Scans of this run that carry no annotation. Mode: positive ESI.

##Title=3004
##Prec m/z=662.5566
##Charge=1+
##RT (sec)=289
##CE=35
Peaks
108.915, 700
155.070, 1000
158.162, 532
184.074, 983
243.298, 592
434.794, 735
543.325, 657
END

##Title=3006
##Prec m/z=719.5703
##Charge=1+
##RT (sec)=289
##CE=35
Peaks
86.097, 166
133.087, 61
150.859, 46
184.075, 1000
209.755, 53
230.045, 52
259.288, 54
620.261, 50
END

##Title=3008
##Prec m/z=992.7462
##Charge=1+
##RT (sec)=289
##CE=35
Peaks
104.872, 462
109.116, 408
173.841, 715
190.007, 679
231.014, 768
351.417, 768
508.614, 1000
546.076, 875
647.340, 699
659.641, 884
694.939, 848
END

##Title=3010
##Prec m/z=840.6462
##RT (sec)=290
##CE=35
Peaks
109.862, 357
112.033, 298
201.910, 507
227.200, 1000
237.943, 422
248.076, 525
257.004, 425
388.981, 512
425.686, 516
529.688, 649
674.440, 556
END

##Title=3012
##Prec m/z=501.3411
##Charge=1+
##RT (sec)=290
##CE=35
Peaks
96.996, 24
282.110, 24
315.099, 24
319.136, 42
419.369, 27
501.340, 1000
END

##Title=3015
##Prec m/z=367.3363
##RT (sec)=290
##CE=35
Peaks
62.054, 549
81.070, 691
117.091, 624
190.949, 539
367.338, 1000
END

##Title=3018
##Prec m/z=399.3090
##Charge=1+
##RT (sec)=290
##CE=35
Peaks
74.410, 25
74.768, 22
77.721, 21
85.743, 21
173.461, 240
209.514, 20
219.505, 24
245.394, 21
262.344, 21
283.248, 20
380.489, 23
399.308, 1000
END

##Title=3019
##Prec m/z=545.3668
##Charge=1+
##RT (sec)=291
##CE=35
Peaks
75.967, 58
91.913, 58
227.144, 54
482.412, 51
530.655, 53
545.365, 1000
END

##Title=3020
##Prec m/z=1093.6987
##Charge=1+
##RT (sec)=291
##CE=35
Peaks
120.081, 360
187.144, 58
189.102, 69
207.113, 112
235.108, 64
318.144, 137
388.446, 77
403.235, 104
431.229, 105
443.258, 62
461.925, 59
482.440, 58
578.297, 319
582.288, 84
596.307, 1000
630.811, 60
959.622, 73
1093.699, 92
END

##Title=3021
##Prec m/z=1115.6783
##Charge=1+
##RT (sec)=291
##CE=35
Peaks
123.962, 26
123.967, 23
182.205, 14
400.164, 17
571.761, 14
595.383, 15
708.472, 59
793.524, 27
809.520, 18
837.526, 15
855.524, 47
878.579, 16
922.601, 34
924.585, 15
968.609, 113
1011.551, 16
1071.655, 18
1115.676, 1000
END

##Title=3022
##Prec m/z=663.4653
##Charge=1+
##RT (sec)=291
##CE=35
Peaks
99.864, 17
154.001, 13
250.800, 14
327.079, 26
383.142, 45
439.206, 59
495.269, 90
551.330, 71
607.394, 61
610.301, 17
617.107, 15
663.468, 1000
END

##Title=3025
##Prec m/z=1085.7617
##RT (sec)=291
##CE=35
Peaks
113.995, 35
120.898, 34
123.982, 33
175.865, 40
567.701, 51
583.300, 69
611.184, 53
657.907, 51
1085.752, 1000
END

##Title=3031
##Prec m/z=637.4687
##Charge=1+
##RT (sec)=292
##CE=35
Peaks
89.060, 789
133.086, 1000
163.815, 481
201.067, 448
210.867, 498
401.838, 463
439.367, 490
522.207, 572
545.353, 620
END

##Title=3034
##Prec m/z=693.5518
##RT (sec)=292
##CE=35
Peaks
86.096, 982
98.037, 133
185.165, 162
213.160, 241
217.155, 1000
260.218, 149
317.977, 131
348.339, 135
449.411, 361
477.405, 871
495.416, 191
536.495, 152
548.479, 152
576.475, 203
594.482, 210
693.552, 390
END

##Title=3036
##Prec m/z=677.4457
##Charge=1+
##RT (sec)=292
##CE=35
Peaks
81.018, 115
122.128, 106
263.294, 107
338.875, 160
367.798, 120
609.474, 127
612.982, 124
677.440, 1000
END

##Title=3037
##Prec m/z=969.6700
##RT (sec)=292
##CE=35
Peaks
127.114, 57
133.831, 63
151.107, 70
166.794, 80
178.194, 72
209.786, 66
245.192, 67
259.249, 80
284.219, 75
387.454, 87
691.168, 82
927.936, 97
930.335, 91
953.451, 98
969.668, 1000
END

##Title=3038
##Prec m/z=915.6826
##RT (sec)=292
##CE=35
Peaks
94.883, 511
105.896, 535
115.910, 570
119.985, 666
123.123, 567
154.002, 638
168.161, 802
168.817, 683
209.893, 791
249.726, 820
310.846, 1000
763.847, 948
END

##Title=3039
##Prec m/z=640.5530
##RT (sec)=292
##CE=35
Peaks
76.999, 405
89.060, 921
97.960, 359
117.139, 380
133.086, 1000
261.279, 375
288.232, 356
337.982, 444
347.656, 372
623.511, 411
END

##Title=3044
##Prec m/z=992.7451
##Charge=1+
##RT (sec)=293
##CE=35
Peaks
100.138, 351
110.046, 398
133.086, 818
143.176, 507
161.090, 640
177.112, 669
381.457, 673
691.061, 665
865.637, 749
977.703, 1000
END

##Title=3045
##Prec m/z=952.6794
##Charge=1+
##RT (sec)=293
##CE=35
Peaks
97.980, 479
261.152, 724
281.894, 713
332.843, 778
343.225, 758
365.742, 729
412.996, 953
414.778, 820
457.662, 747
927.027, 1000
END

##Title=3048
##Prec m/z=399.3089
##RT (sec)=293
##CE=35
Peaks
85.101, 65
87.932, 70
111.044, 75
120.924, 58
147.065, 58
296.933, 62
344.172, 61
358.899, 83
373.316, 70
374.174, 75
399.309, 1000
END

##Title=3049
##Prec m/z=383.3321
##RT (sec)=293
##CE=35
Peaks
62.968, 325
63.978, 320
164.921, 455
180.910, 304
186.085, 378
194.028, 376
234.881, 390
283.000, 372
301.011, 350
324.134, 433
383.333, 1000
END

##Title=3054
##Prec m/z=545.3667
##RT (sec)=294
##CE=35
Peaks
76.034, 91
106.045, 98
300.151, 113
446.958, 98
485.285, 93
499.790, 104
545.366, 1000
END

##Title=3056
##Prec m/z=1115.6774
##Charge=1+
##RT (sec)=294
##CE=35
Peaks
138.073, 28
138.173, 28
160.981, 30
198.167, 30
208.058, 37
208.793, 34
250.732, 35
388.905, 39
428.656, 38
469.286, 35
529.003, 41
922.598, 39
950.588, 44
968.606, 93
1115.676, 1000
END

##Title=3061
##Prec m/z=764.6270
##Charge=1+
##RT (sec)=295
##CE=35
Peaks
86.096, 653
87.100, 167
98.895, 128
122.145, 150
137.841, 161
143.964, 164
158.898, 176
213.160, 340
217.154, 1000
218.158, 521
295.876, 213
394.098, 228
476.430, 593
477.435, 318
504.425, 307
505.427, 590
622.508, 541
721.576, 897
END

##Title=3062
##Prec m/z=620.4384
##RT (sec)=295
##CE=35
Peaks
87.044, 179
89.060, 396
133.086, 323
177.112, 243
227.201, 221
233.190, 268
256.287, 115
263.097, 162
266.288, 121
277.216, 245
324.260, 141
357.677, 136
491.287, 178
602.482, 198
603.411, 324
620.442, 1000
END

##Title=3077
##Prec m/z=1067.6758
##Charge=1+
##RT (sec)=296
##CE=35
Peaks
109.110, 91
120.081, 487
135.865, 132
156.927, 157
222.929, 141
259.820, 149
312.121, 196
318.144, 175
426.511, 180
439.411, 203
564.282, 218
582.292, 1000
699.594, 202
721.513, 370
883.537, 291
END

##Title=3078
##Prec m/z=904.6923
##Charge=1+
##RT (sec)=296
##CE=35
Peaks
117.076, 511
125.115, 683
133.086, 771
173.113, 905
268.753, 808
275.946, 764
306.100, 1000
END

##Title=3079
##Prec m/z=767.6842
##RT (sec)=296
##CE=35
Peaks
109.140, 399
122.084, 483
143.890, 592
155.042, 529
292.076, 626
310.344, 618
654.158, 690
722.584, 1000
END

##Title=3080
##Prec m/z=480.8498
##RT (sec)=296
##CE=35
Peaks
73.106, 286
87.044, 361
89.059, 1000
133.086, 448
136.001, 340
184.922, 288
239.149, 664
268.979, 294
292.901, 315
350.893, 418
382.965, 329
END

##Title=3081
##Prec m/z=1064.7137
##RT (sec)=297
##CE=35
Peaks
136.075, 394
159.092, 990
166.933, 336
210.056, 323
410.882, 388
479.400, 1000
497.410, 396
670.460, 627
725.432, 392
821.889, 463
874.530, 411
885.428, 448
932.337, 471
945.758, 429
991.665, 548
1019.661, 810
END

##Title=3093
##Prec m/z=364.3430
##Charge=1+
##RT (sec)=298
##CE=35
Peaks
79.949, 49
92.047, 49
122.957, 45
130.065, 1000
204.995, 53
END

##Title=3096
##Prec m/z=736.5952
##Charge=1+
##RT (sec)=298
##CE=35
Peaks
86.096, 592
185.164, 127
213.160, 158
217.155, 1000
330.238, 209
399.259, 70
449.411, 500
477.406, 589
481.402, 76
494.432, 91
495.417, 127
505.429, 95
548.479, 94
576.475, 116
594.484, 466
597.764, 75
665.557, 208
693.554, 493
END

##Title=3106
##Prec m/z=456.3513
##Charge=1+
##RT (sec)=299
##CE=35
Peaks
218.097, 69
245.107, 1000
448.362, 40
456.347, 48
END

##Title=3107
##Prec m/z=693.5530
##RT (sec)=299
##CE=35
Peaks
86.096, 1000
95.925, 395
120.911, 385
124.005, 419
208.885, 490
217.155, 662
247.163, 456
398.241, 449
449.410, 451
472.941, 402
568.080, 512
END

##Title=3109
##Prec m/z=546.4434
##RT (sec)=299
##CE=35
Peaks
130.065, 533
300.717, 47
368.332, 1000
493.758, 53
END

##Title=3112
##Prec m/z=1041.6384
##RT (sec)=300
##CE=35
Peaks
188.008, 21
191.924, 18
229.206, 25
247.738, 21
258.210, 21
507.715, 25
547.385, 52
664.442, 51
710.454, 29
717.392, 23
745.712, 23
811.512, 52
857.515, 68
901.313, 22
924.593, 85
970.600, 104
989.296, 23
1041.637, 1000
END

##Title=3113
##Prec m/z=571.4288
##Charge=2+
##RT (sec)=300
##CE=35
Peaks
119.927, 55
130.733, 54
133.086, 300
149.326, 72
152.558, 64
173.457, 1000
173.467, 431
177.112, 131
190.197, 69
228.352, 69
228.432, 73
371.228, 88
372.233, 75
373.053, 71
385.192, 75
555.439, 104
573.499, 177
852.184, 85
END

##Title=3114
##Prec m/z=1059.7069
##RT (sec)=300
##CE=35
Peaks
120.081, 167
123.124, 69
146.926, 80
153.986, 84
182.209, 73
205.915, 85
229.172, 98
257.198, 88
287.097, 94
318.145, 159
373.419, 105
508.319, 100
570.808, 106
578.297, 375
596.308, 1000
940.715, 112
1059.714, 156
END

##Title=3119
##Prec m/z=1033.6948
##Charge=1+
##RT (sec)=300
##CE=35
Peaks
120.081, 225
164.194, 77
173.133, 94
200.011, 78
239.842, 83
279.164, 98
318.144, 142
336.172, 140
390.904, 103
403.234, 116
431.228, 125
564.280, 185
578.297, 387
582.291, 438
596.307, 1000
601.234, 106
END

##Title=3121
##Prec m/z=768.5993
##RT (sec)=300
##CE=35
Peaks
89.060, 426
91.961, 324
103.884, 410
134.049, 439
142.168, 503
167.839, 477
195.168, 516
226.161, 535
230.813, 578
238.264, 509
515.450, 1000
702.465, 721
END

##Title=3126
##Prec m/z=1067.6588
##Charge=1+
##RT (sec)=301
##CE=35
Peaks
121.161, 18
139.928, 23
175.964, 23
362.298, 28
411.953, 27
587.849, 29
690.467, 43
714.767, 29
736.469, 52
837.529, 41
883.538, 57
942.467, 31
950.612, 50
996.620, 182
1067.656, 1000
END

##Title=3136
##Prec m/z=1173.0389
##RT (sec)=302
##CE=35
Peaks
117.051, 458
123.958, 600
143.046, 557
173.823, 516
198.017, 631
290.091, 670
657.694, 1000
936.616, 806
END

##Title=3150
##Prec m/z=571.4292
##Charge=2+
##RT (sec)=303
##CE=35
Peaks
133.086, 1000
134.089, 360
147.349, 313
147.359, 702
147.370, 359
147.379, 333
173.456, 598
173.465, 774
177.112, 440
309.186, 240
361.010, 253
362.830, 254
372.233, 315
373.235, 373
455.604, 238
555.438, 429
665.680, 250
710.604, 265
END

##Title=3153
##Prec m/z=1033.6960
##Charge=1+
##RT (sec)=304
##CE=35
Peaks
117.890, 115
120.080, 187
204.216, 120
207.113, 298
212.969, 111
255.286, 142
420.440, 150
426.446, 134
564.280, 153
582.292, 1000
596.308, 384
654.630, 141
657.129, 139
END

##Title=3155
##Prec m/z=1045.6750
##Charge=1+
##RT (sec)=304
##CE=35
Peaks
120.081, 355
136.075, 486
138.925, 263
159.091, 567
170.019, 301
188.000, 324
234.829, 362
440.671, 414
487.405, 440
505.416, 1000
533.410, 753
594.461, 405
696.473, 467
979.912, 381
987.352, 444
1017.670, 876
END

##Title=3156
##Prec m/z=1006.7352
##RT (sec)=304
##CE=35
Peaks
112.898, 483
173.139, 679
438.845, 815
559.322, 1000
687.517, 847
848.270, 821
858.681, 803
END

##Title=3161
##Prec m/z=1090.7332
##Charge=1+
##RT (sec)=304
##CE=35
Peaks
131.950, 335
159.092, 374
273.239, 387
361.676, 404
502.295, 429
523.431, 496
533.411, 584
682.168, 428
696.469, 509
1017.681, 703
1045.672, 1000
END

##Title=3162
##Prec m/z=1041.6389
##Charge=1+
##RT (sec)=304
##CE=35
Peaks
124.150, 58
158.967, 63
237.858, 68
543.817, 92
661.354, 84
676.407, 74
959.633, 97
970.602, 159
1041.638, 1000
END

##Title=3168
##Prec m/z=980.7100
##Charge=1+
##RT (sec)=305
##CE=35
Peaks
120.060, 161
128.940, 158
137.003, 191
167.164, 281
313.243, 276
404.918, 281
542.293, 1000
559.319, 608
963.677, 318
980.713, 840
END

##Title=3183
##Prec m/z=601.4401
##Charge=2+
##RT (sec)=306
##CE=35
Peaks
133.086, 441
134.089, 132
173.456, 503
173.466, 489
177.112, 207
178.540, 97
212.475, 92
236.269, 106
280.722, 94
416.259, 148
429.214, 101
460.228, 106
471.107, 104
538.515, 90
584.481, 299
603.408, 127
603.492, 1000
1137.652, 114
END

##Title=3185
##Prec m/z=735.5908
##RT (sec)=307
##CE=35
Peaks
86.061, 282
86.096, 896
89.060, 729
96.120, 251
133.086, 1000
231.171, 630
320.199, 493
578.468, 539
620.209, 592
725.926, 523
END

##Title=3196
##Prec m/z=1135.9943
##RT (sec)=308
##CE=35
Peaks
108.101, 534
129.003, 614
212.244, 831
275.795, 832
291.148, 1000
299.704, 815
356.056, 910
402.062, 931
874.457, 942
END

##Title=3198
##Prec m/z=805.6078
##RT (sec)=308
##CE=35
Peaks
89.060, 835
104.956, 304
133.086, 1000
157.901, 433
167.853, 430
177.112, 514
186.095, 454
213.856, 447
430.298, 561
552.274, 746
805.610, 980
END

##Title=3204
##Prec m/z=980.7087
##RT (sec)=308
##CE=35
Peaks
106.894, 180
256.995, 319
416.096, 323
419.404, 322
513.482, 312
517.985, 323
524.284, 412
542.293, 1000
559.322, 387
718.621, 428
END

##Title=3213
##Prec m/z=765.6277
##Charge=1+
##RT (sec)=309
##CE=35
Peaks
86.096, 437
89.973, 334
94.000, 328
115.936, 437
119.155, 477
122.150, 674
124.147, 512
162.036, 562
167.139, 595
189.884, 668
228.974, 725
231.171, 1000
332.774, 696
382.222, 757
707.575, 806
END

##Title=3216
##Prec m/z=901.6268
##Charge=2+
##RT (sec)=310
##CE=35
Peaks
147.337, 120
147.345, 140
147.355, 409
147.366, 264
147.376, 188
147.385, 142
148.681, 104
157.320, 113
173.462, 1000
186.466, 133
299.810, 150
398.191, 136
471.716, 141
1231.807, 152
1247.432, 152
END

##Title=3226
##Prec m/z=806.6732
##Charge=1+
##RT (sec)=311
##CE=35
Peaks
94.072, 316
110.130, 401
115.054, 446
131.110, 450
133.086, 619
161.155, 474
231.171, 1000
237.857, 636
285.718, 617
301.922, 632
386.369, 651
402.746, 646
455.699, 596
464.795, 633
503.421, 694
628.043, 742
END

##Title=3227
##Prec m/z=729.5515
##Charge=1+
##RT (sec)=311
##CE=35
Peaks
89.060, 112
133.087, 46
144.040, 30
147.960, 31
420.055, 35
451.384, 39
462.156, 39
517.403, 112
546.677, 38
570.465, 50
576.715, 34
616.472, 150
625.158, 40
630.488, 105
699.544, 70
710.753, 41
712.573, 48
729.557, 1000
END

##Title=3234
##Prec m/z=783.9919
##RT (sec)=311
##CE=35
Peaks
89.060, 933
117.091, 540
118.865, 539
133.085, 647
144.952, 587
177.113, 844
185.986, 864
255.820, 825
256.044, 980
326.929, 832
459.773, 857
592.781, 1000
END

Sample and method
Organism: Homo sapiens
Acquired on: Obitrap ID-X Tribrid
Run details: material: tibial bone; decomposition stage: Skeletonised; time: 834 days post-mortem; clinical group: deceased body donor; method: reversed-phase C18, positive ESI, lipidomics
Dataset: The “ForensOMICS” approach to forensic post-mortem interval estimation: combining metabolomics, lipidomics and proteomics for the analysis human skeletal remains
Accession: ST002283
